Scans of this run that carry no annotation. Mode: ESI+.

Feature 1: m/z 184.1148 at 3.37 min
strong (>30%): 97.058 115.968 141.957 159.909 159.944 159.970 161.101 165.102 175.083 177.981
medium (5-30%): 97.971 160.974 165.088 181.021

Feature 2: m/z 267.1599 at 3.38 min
strong (>30%): 121.104 160.961 167.115 184.133 213.128 215.028 231.134 243.062 251.206 263.079

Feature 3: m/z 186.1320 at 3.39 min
strong (>30%): 163.113 167.110 186.133
medium (5-30%): 106.038 144.122 145.107 146.105 151.046 161.969 163.932 164.122 167.084 168.108 179.978 181.965

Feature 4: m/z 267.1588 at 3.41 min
strong (>30%): 91.050 203.037 215.028 223.171 233.213 243.033 244.084 247.240 249.141 263.081 265.254
medium (5-30%): 214.842 265.135

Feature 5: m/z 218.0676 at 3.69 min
strong (>30%): 107.039 215.021 215.052
medium (5-30%): 161.001 178.978 179.004 179.971 181.086 197.014 202.991 214.934
weak (<5%): 215.253

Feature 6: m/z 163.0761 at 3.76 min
strong (>30%): 105.036 163.078

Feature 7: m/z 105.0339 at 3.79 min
strong (>30%): 105.034
medium (5-30%): 105.072
weak (<5%): 105.157

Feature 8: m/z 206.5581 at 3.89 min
strong (>30%): 105.036
medium (5-30%): 100.993 105.004 149.061 163.115
weak (<5%): 105.063

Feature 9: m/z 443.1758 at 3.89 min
strong (>30%): 233.079
medium (5-30%): 165.090 175.137 229.223 234.079 259.037 285.075 316.091 343.167 401.078 417.098 420.051
weak (<5%): 194.934 232.984 235.073 371.130 389.141

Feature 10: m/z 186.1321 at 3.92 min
strong (>30%): 163.095 163.116 186.133
medium (5-30%): 93.036 95.013 111.051 115.962 121.061 127.099 134.070 145.104 159.959 161.950 169.032 171.097 181.073 181.121 181.967
weak (<5%): 182.935

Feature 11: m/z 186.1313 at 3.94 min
strong (>30%): 163.116 186.133
medium (5-30%): 89.027 97.097 99.065 123.099 127.096 143.107 144.880 145.099 146.115 159.972 164.131 181.034 181.126 181.943 182.124
weak (<5%): 107.051 145.022 163.033 169.113 182.989

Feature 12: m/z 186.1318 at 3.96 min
strong (>30%): 163.114 181.126 186.130
medium (5-30%): 89.037 97.068 123.105 127.094 141.971 144.904 163.073 167.114 180.024 181.013 181.037 181.089 181.942 182.102 182.939
weak (<5%): 145.108

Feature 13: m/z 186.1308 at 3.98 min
strong (>30%): 163.109
medium (5-30%): 143.951 145.017 146.103 146.961 180.996 181.110 181.130 181.952 182.012 182.133

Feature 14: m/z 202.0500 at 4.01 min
strong (>30%): 179.008 202.053
medium (5-30%): 97.018 97.994 153.127 167.105 182.961 183.101

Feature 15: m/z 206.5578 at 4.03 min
strong (>30%): 80.949 105.038 202.006
medium (5-30%): 90.950 105.001 106.006 116.005 175.030 180.006 188.072 189.104 190.113 194.975

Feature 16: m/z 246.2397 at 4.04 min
strong (>30%): 246.239
medium (5-30%): 124.087 187.067 228.230
weak (<5%): 203.030

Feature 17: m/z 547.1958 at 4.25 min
strong (>30%): 337.104
medium (5-30%): 233.079 338.112
weak (<5%): 234.085

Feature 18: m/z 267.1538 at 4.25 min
strong (>30%): 267.153
medium (5-30%): 212.964 216.033 247.090 249.096 249.142 250.148 251.193

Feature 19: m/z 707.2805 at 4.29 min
strong (>30%): 365.133
medium (5-30%): 337.095 359.169 365.075 366.113 366.149 435.957 523.288 546.216 705.163
weak (<5%): 253.043 295.092 296.210 297.183 307.183 340.109 366.087 367.129 371.080 391.213 406.099 408.079 409.013 433.029 465.268 505.013 522.752 600.970

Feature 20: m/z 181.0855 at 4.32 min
strong (>30%): 89.942 105.036 109.972 113.967 175.018
medium (5-30%): 106.034 178.192

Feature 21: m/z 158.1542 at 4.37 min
strong (>30%): 102.089 104.234

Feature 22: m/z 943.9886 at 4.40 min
strong (>30%): 179.005 193.121 225.116 226.936 244.863 299.023 304.897 337.094 338.098 413.207 454.975 542.334 553.288 557.193 606.816 628.025 629.079 646.448 661.330 663.359 682.967 686.995 732.193 736.170 840.223
medium (5-30%): 254.829 344.962 365.146 547.063

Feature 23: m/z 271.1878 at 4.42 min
strong (>30%): 271.186
medium (5-30%): 177.087 179.061 224.943 228.995 229.214 249.063

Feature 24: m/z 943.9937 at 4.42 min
strong (>30%): 944.000
medium (5-30%): 81.032 338.117 419.741 449.019 513.271 543.902 549.280 628.969 656.195 664.859 836.031
weak (<5%): 234.079 424.298 431.103 447.121 613.252 700.172

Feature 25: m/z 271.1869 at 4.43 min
strong (>30%): 271.189
medium (5-30%): 105.027 107.035 233.200
weak (<5%): 115.079 149.065 168.116 217.020 229.226 231.039

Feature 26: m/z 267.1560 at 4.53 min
strong (>30%): 267.153
medium (5-30%): 97.095 99.071 148.976 149.114 155.018 213.163 245.035 248.160 249.177 265.132

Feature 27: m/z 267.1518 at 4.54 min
strong (>30%): 99.042 159.054 205.076 205.189 227.027 249.139

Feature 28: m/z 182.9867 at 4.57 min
strong (>30%): 88.936 96.057 121.058 131.976 153.017 159.008 159.918 159.967 161.971 165.093 177.980 179.997
medium (5-30%): 160.206

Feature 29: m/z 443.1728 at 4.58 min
strong (>30%): 233.080
medium (5-30%): 191.059 207.071 233.024 234.071 234.097 234.252 238.043 267.132 339.225 349.099 399.048 407.101 441.304
weak (<5%): 234.943 315.093

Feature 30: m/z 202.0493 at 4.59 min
strong (>30%): 202.048
medium (5-30%): 156.013 177.985 178.975 180.004

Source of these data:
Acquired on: maXis
Run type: blank
Method: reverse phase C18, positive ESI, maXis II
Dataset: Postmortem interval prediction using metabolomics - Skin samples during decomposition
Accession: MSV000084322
